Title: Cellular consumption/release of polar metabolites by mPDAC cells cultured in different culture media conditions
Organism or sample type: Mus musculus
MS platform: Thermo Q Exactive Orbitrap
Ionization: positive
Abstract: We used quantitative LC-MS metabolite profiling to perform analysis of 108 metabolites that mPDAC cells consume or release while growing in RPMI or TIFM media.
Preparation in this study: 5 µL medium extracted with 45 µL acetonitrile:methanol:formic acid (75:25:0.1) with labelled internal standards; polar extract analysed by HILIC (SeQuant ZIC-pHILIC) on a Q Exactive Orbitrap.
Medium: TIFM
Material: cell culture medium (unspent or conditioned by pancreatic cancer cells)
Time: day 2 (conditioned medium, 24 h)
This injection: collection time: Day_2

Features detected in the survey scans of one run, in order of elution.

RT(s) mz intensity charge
623 384.581 3.8e5 -
623 89.217 3.5e5 -
623 119.059 3.5e5 -
623 221.040 3.4e5 -
623 101.035 3.4e5 -
623 201.665 3.3e5 -
623 232.648 3.1e5 -
623 162.562 2.8e5 -
623 312.403 2.7e5 -
623 437.018 2.5e5 -
623 166.108 2.5e5 -
623 541.364 2.4e5 -
623 76.076 1.8e5 -
623 72.699 1.7e5 -
625 359.149 9.9e5 -
625 131.034 6.4e5 -
625 753.794 4.5e5 -
625 523.469 4.3e5 -
625 294.448 4.3e5 -
625 159.453 4.1e5 -
625 92.482 3.8e5 -
625 192.273 3.7e5 -
625 184.731 3.6e5 -
625 250.889 3.6e5 -
625 136.105 3.4e5 -
625 169.134 3.2e5 -
625 469.815 3.2e5 -
625 172.080 3.2e5 -
625 165.626 3.0e5 -
625 129.066 2.9e5 -
625 148.048 2.9e5 -
625 117.451 2.8e5 -
625 173.117 2.7e5 -
625 437.023 2.7e5 -
625 128.709 2.6e5 -
625 264.963 2.6e5 -
625 164.067 2.5e5 -
625 395.815 2.5e5 -
625 115.983 2.4e5 -
625 74.228 2.3e5 -
